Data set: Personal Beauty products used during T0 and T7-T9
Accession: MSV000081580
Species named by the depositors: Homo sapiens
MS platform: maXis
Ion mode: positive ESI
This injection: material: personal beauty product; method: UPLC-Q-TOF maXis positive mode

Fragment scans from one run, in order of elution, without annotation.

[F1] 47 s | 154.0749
mz,intensity
154.0743,100
134.0584,33
114.0421,27
105.0363,18
115.0255,18
149.0148,18
96.0354,17
136.1033,16
123.0497,15
119.1014,14
93.0337,14
129.9810,14
127.0064,12
117.9348,9
115.0020,8
102.9288,8

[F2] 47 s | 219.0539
mz,intensity
219.0526,100
191.0569,68
209.0708,57
154.0732,56
173.0483,47
129.0240,43
114.0425,36
199.9931,35
112.9898,29
125.0513,28
146.9977,27
189.0395,13

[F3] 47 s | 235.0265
mz,intensity
219.0521,100
235.0269,87
187.0059,34
117.0965,32
143.9477,32
153.9523,31
189.0275,31
148.9882,30
130.9984,28
154.0732,28
196.0348,28
164.9867,25
207.0577,25
207.0340,23
214.0412,23
179.9692,20
136.9951,19
173.0604,18
213.0390,18
155.0148,17
197.8706,15
180.9070,14
190.7819,10
219.1613,9

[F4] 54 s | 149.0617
mz,intensity
105.0363,100
117.0529,60
135.1028,50
149.0607,47
114.0488,45
135.0173,40
133.0197,38
137.0601,35
130.9687,32

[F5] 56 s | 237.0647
mz,intensity
237.0658,100
219.0563,61
133.0160,49
173.1205,42
220.0715,36
115.0069,32
187.1172,32
209.0304,32
219.9506,32
190.0273,30
171.0328,29
161.9796,28
173.0500,27
221.0754,27
188.0075,26
209.0764,26
150.9673,22
177.9722,22
148.9904,21
208.0227,19
235.0492,18
207.0518,17
191.0537,13
215.0390,9
215.0719,7

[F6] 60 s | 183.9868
mz,intensity
159.9687,100
154.0773,89
141.9592,88
141.9819,58
115.9805,50
174.0530,48
127.1453,42
179.9793,39
85.0993,38
97.9896,37
98.9692,36
160.9714,36
100.9258,35
130.9733,34
177.9819,33
97.9665,32
119.0146,30
130.9984,30
134.0559,25
161.9747,25
113.9619,25
163.1152,21
143.0238,12
169.0382,12

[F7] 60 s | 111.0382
mz,intensity
87.0042,100
96.0115,99
99.0094,49
79.0143,46
88.0327,45
90.0041,44
85.0021,22

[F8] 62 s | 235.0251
mz,intensity
207.0324,100
219.0700,80
213.0882,59
109.0996,55
223.0484,53
118.9430,49
208.0345,48
157.0784,45
219.0494,45
154.0706,41
209.0674,38
149.9894,35
189.0503,35
194.9367,35
232.0082,33
209.0333,31
172.0080,29
205.0116,29
189.0202,28
114.9721,28
133.0128,25
208.2235,18
135.0105,15
219.0906,15
149.0899,11
213.1520,8
153.9744,8

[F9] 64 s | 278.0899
mz,intensity
219.0517,100
220.0540,98
189.0394,85
205.1095,72
236.0806,67
237.0687,59
189.1679,54
157.0461,49
167.0282,46
236.0269,45
158.0542,42
125.0936,41
218.2617,41
249.0244,41
220.9662,40
209.0736,34
238.0702,34
178.0731,32
189.1898,28
218.1119,28
233.1391,28
191.0565,19

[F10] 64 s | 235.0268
mz,intensity
207.0283,100
235.0242,57
189.0203,39
146.9789,35
127.0713,30
173.0839,29
101.0596,28
130.9779,28
193.9832,28
217.1412,24
211.2206,23
209.0621,22
191.0632,21
153.9572,21
205.0117,20
218.0267,20
194.9257,19
139.0738,19
164.9765,18
160.9515,18
219.0545,17
160.9793,10

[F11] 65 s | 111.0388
mz,intensity
96.0091,100
99.0115,81
87.0024,73
88.0204,56
74.9736,38
99.9495,25
100.9337,21

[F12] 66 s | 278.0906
mz,intensity
209.0736,100
219.0538,41
237.0653,37
238.0641,37
137.1254,37
189.0449,37
157.0560,35
196.0013,32
105.0371,29
125.0624,29
192.0580,27
207.0319,27
151.0284,26
190.1398,26
191.0703,25
233.1300,25
224.9975,23
251.0803,23
157.0809,20
129.0691,20
76.0360,16

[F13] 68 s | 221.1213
mz,intensity
154.0758,100
114.0424,40
105.0411,33
149.0146,29
157.9766,28
185.0778,25
165.0428,23
136.1702,18
116.9996,10
135.8410,10
157.0509,5

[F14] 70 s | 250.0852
mz,intensity
232.0721,100
163.0237,58
207.0290,40
111.0498,36
197.7977,36
205.0714,36
220.9749,35
222.0193,33
193.1201,19
114.0424,14

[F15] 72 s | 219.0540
mz,intensity
154.0739,100
125.0521,33
201.1868,21
189.0464,20
173.0420,20
219.0552,19
209.0606,18
112.9893,17
144.0191,17
214.0934,17
206.1345,16
191.0564,10
155.0740,9
131.0005,9
217.1586,8
191.1910,4

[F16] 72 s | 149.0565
mz,intensity
105.0370,100
149.0559,86
106.0418,60
114.0463,58
117.0469,57
115.0104,43
88.9078,41
133.0151,36
113.9618,34
118.9820,32
83.9896,9

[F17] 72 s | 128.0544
mz,intensity
114.0433,100
117.0482,53
105.0389,39
106.8705,37
117.0878,37
126.0492,25

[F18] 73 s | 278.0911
mz,intensity
219.0514,100
237.0640,88
123.0782,45
209.0734,44
176.0598,40
112.9897,35
233.1754,35
225.0599,35
210.0750,34
149.0170,34
179.0788,33
220.0567,32
189.0420,31
196.0290,28
249.0148,28
191.0606,27
207.0546,27
157.0459,27
203.0890,26
133.0174,25
237.0313,23
263.2158,15
227.8451,15
233.1298,15

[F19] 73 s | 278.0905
mz,intensity
219.0547,100
237.0595,99
209.0734,51
213.1403,44
157.0484,43
192.0661,40
189.0502,39
171.0303,38
234.0200,38
165.0657,37
234.1478,32
191.0591,32
193.0979,31
236.0254,30
233.1336,29
173.0467,26
155.0815,25
117.0620,24
191.0261,24
207.0289,21
161.0069,20
146.0830,18
218.0999,18
275.1495,17
173.0969,14

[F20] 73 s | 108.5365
mz,intensity
98.5117,100
100.0508,12

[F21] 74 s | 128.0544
mz,intensity
114.0453,100
106.0398,57
83.0811,49
108.9377,49
105.0370,43
88.9659,41
110.0068,37
115.0062,37
105.0044,32

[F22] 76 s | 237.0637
mz,intensity
237.0637,100
191.0611,43
219.0543,29
198.1195,27
108.0370,25
192.0581,20
173.0526,18
207.0634,18
196.0347,18
208.0400,18
177.1087,16
209.0736,14
215.0458,13
192.0801,6

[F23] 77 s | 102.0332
mz,intensity
88.0236,100
79.0187,55
84.9599,45
97.0276,10
97.0825,10

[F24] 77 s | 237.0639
mz,intensity
219.0569,100
237.0642,77
171.0360,53
191.0541,45
172.0322,41
173.0538,38
105.0351,36
220.0571,36
189.0476,35
131.0052,30
210.0722,30
219.1348,30
208.0171,29
158.9953,26

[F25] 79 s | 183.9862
mz,intensity
159.9681,100
139.0035,41
97.9680,37
113.9618,36
156.1405,35
100.9457,34
173.0473,33
115.9741,32
161.9721,31
141.9593,29
177.9841,29
114.9530,25
155.0692,24
149.1288,22
123.0431,17
159.9116,17

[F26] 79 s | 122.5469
mz,intensity
88.0221,100
100.0283,82
86.9635,42
97.0285,39
82.0191,36
102.0324,35
100.9437,14

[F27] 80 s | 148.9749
mz,intensity
132.0082,100
97.0981,77
113.9979,71
89.9399,69
131.0028,49
113.9618,48

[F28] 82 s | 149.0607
mz,intensity
105.0366,100
96.0314,94
115.0104,84
118.0081,82
130.0103,77
104.0126,61
132.0470,19

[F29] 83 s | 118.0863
mz,intensity
118.0840,100
77.0570,43
77.9987,41
99.9474,21
74.9392,8

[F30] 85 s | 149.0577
mz,intensity
133.0907,100
96.0314,93
138.0977,83
113.0573,67
132.0081,64
149.0580,58
128.0569,57
114.0424,56
115.0466,51
133.0151,51
91.8770,48

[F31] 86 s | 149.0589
mz,intensity
105.0411,100
90.9742,54
130.9664,54
132.0059,51
96.0315,43
114.0425,41
113.9639,23
102.9691,20

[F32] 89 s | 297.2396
mz,intensity
297.2357,100
110.0945,79
210.8999,76
158.9727,65
149.0584,56
279.2473,50
257.2382,49
137.1300,45
214.9233,43
269.0470,32
273.9210,32
200.9163,30
259.2637,30

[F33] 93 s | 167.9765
mz,intensity
167.9748,100
151.0941,28
152.0979,25
150.9697,25
97.9855,24
97.9580,22
127.0399,22
149.9747,16
84.9599,15
145.9605,15
154.9725,15
142.9452,15
140.9462,13

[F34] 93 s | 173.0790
mz,intensity
173.0784,100
109.1826,30
112.9876,28
99.9872,26
84.3380,24

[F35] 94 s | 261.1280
mz,intensity
192.9626,100
237.0650,93
125.0312,88
165.0096,88
244.2350,78
171.0290,71
225.0629,57
225.1434,52

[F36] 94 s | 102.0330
mz,intensity
88.0223,100
97.0275,45
79.0151,6

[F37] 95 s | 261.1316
mz,intensity
191.0591,100
247.0798,97
202.8963,78
218.9669,68
202.9841,61
205.0826,51

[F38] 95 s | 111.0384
mz,intensity
97.0291,100
108.0121,69
100.0349,64
99.0141,63
90.0097,62
96.0061,54

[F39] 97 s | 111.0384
mz,intensity
88.0252,100
97.0264,94
100.0334,79
99.0118,77
82.9942,73
86.9857,73
87.0042,70
96.0100,62
81.8679,29
90.9609,22
108.9875,22

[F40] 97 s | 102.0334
mz,intensity
88.0227,100
88.0066,32
79.0133,31
88.1017,14

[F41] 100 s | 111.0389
mz,intensity
87.0038,100
99.0106,73
96.0097,48
79.0171,46
102.0291,41
111.0423,40
88.0243,39
86.9856,34
97.0281,34
93.1064,12

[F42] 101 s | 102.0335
mz,intensity
79.0169,100
88.0213,50
97.0248,50
97.0452,44
86.9337,9

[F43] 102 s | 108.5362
mz,intensity
86.0057,100
105.0166,95
100.1244,40
96.0080,35

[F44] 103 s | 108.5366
mz,intensity
87.0043,100
86.0058,52
89.9645,47

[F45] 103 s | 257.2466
mz,intensity
89.0579,100
239.1451,66
133.0381,55
135.1191,54
240.1514,54
221.1376,49
240.1237,42
133.0794,40
196.0932,40
238.0365,39
228.0254,30
196.0097,27
254.8113,21
223.9848,16

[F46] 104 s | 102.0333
mz,intensity
97.0279,100
88.0212,95
79.0153,50
100.0290,7

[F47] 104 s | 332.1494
mz,intensity
149.0575,100
307.0203,41
232.9933,34
315.1197,32
150.0600,31
118.8368,31
200.0717,26
249.0651,25
266.0164,20
308.0313,19
285.1717,18
235.0217,10
315.0738,5

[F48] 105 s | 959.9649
mz,intensity
959.9579,100
452.1242,47
870.0450,33
918.8358,32
525.9606,31
441.3592,28
957.9875,27
384.1931,27
633.1954,26
704.9926,24
844.0712,24
794.2452,23
697.3228,21
533.8593,20
835.0334,20
812.8416,17
915.2237,16
882.7573,16
441.8020,15
687.3423,13
772.3241,13
737.6616,12
625.2665,10
431.8220,8
477.0912,8

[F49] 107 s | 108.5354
mz,intensity
96.0100,100
87.0061,69
98.0269,12

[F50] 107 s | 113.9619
mz,intensity
114.0909,100
113.0236,17

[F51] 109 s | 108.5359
mz,intensity
98.0131,100
96.0081,90
87.0061,33
99.8739,14
